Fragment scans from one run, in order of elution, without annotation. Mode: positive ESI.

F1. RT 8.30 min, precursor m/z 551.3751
strong (>30%): 136.1156 180.1065 259.1871
medium (5-30%): 124.0790 137.1185 181.1100 260.1891 301.2001 426.2858
weak (<5%): 427.2918

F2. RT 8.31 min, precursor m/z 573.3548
strong (>30%): 202.0879 315.1759 327.1766
medium (5-30%): 146.0629 148.0779 203.0910 281.1679 316.1786 328.1722 573.3554

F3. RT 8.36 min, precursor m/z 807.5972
strong (>30%): 415.2934
medium (5-30%): 357.2883 416.2964 417.2984 433.3040
weak (<5%): 434.3058

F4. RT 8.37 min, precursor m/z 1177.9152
strong (>30%): 357.2911
medium (5-30%): 339.2775 358.2918 375.2994 376.3028 785.6143 786.6169
weak (<5%): 359.2950

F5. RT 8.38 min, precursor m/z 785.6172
strong (>30%): 357.2914 358.2925
medium (5-30%): 339.2776
weak (<5%): 195.1429 215.1847 243.2162 321.2659 359.2944 375.2995

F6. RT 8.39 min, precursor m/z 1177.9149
strong (>30%): 357.2910 358.2924
medium (5-30%): 339.2777 375.3000 376.3033 785.6145 786.6170
weak (<5%): 359.2943

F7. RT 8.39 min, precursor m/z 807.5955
strong (>30%): 415.2933
medium (5-30%): 357.2878 416.2961 417.2967 433.3035
weak (<5%): 434.3068

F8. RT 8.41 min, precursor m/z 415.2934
strong (>30%): 119.0883 357.2909 415.2917
medium (5-30%): 105.0700 135.0846 147.1199 149.1372 215.1850 358.2885 413.2741

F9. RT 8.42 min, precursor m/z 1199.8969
strong (>30%): 415.2934
medium (5-30%): 155.0744 413.2762 416.2961 433.3048 807.5959 808.6011
weak (<5%): 417.2986 434.3093

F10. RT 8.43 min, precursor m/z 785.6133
strong (>30%): 357.2883
medium (5-30%): 337.2604 339.2768 355.2718 358.2916 373.2825
weak (<5%): 195.1421 356.2752 359.2945 375.2968

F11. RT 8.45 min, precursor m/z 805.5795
strong (>30%): 413.2771 414.2805 415.2918
medium (5-30%): 416.2936
weak (<5%): 357.2854 433.3027

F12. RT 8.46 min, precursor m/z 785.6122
strong (>30%): 357.2884
medium (5-30%): 339.2758 355.2713 358.2911 373.2817 375.2978
weak (<5%): 215.1842 337.2594 356.2767 359.2949

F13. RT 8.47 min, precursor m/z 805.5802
strong (>30%): 413.2772 415.2920
medium (5-30%): 357.2895 414.2812 416.2940 433.3030
weak (<5%): 155.0738

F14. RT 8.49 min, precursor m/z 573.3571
strong (>30%): 202.0890 315.1759 327.1765
medium (5-30%): 146.0613 148.0765 203.0916 281.1700 316.1816 328.1722 573.3572

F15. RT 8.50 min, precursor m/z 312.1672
strong (>30%): 131.0516 141.0735 169.0683 199.0807 227.0749
medium (5-30%): 161.0630 170.0731 197.0636 208.2094 228.0796

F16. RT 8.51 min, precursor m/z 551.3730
strong (>30%): 136.1153 180.1062
medium (5-30%): 181.1088 259.1862 305.1928
weak (<5%): 126.0950 261.2008

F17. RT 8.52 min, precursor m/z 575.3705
strong (>30%): 148.0774 202.0883 315.1750 327.1760
medium (5-30%): 146.0609 283.1838 316.1777 328.1771 357.2842 573.3649

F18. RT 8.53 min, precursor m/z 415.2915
strong (>30%): 119.0882 415.2898
medium (5-30%): 107.0883 120.0912 135.0831 145.1043 355.2665 357.2843 397.3170 413.2761

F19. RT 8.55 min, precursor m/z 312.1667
strong (>30%): 141.0722 169.0686 197.0630 227.0753
medium (5-30%): 112.0779 131.0524 142.0765 164.1161 170.0731 199.0808

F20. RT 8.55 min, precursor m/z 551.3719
strong (>30%): 136.1153 180.1058
medium (5-30%): 181.1091 259.1862 305.1901 426.2859
weak (<5%): 121.0919 134.0981 260.1881 301.1968

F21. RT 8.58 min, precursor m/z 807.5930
strong (>30%): 413.2761 415.2926 416.2975
medium (5-30%): 414.2785 417.2912 433.3038
weak (<5%): 155.0760 357.2878 415.1775 434.3091

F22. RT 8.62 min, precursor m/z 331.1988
strong (>30%): 173.0633 215.1114 225.1320 243.1437 267.1799 285.1905
medium (5-30%): 191.1093 197.1007 216.1168 229.1279

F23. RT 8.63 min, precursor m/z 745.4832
strong (>30%): 353.1820 413.2778 415.2911 416.2968
medium (5-30%): 155.0725 332.2096 350.2735 354.1852 414.2827 433.3043

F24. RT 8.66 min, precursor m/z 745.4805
strong (>30%): 353.1846 413.2769 415.2938
medium (5-30%): 155.0762 354.1857 357.2843 371.1825 414.2790 416.2930 433.2980

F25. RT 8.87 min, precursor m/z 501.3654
strong (>30%): 501.3658
medium (5-30%): 105.0703 180.1011 219.1413 259.1861 335.2698 337.2855 483.3169 498.3467 499.3679

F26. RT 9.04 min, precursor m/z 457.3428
strong (>30%): 107.0871 147.1190 149.0986 165.0956 189.1664
medium (5-30%): 135.1202 137.1013 145.1081 205.1295 217.1969

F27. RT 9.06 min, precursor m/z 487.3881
strong (>30%): 487.3897
medium (5-30%): 66.0717 105.0704 165.0948 175.1610 219.0558 266.3258 269.1196 341.1175 484.3622

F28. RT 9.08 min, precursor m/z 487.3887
strong (>30%): 487.3895
medium (5-30%): 109.1052 123.1197 168.1017 189.1644 201.1667 209.1325 271.1809 279.1803 485.3716

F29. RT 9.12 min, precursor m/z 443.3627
strong (>30%): 149.1005 165.0946
medium (5-30%): 109.1029 151.0766 166.0933 189.1304 190.1789 203.1420 227.1899 233.1587

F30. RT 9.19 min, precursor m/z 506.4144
strong (>30%): 104.1095 506.4184
medium (5-30%): 105.1139 132.1040
weak (<5%): 135.0827 136.1187 145.1062 149.0995 163.1159 192.0545

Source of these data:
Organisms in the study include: Homo sapiens, Rattus norvegicus
MS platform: maXis
Preparation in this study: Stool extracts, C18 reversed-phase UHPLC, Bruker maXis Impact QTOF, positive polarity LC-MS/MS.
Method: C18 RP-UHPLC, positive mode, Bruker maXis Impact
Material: stool
Title: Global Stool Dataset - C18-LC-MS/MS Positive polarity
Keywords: Stool
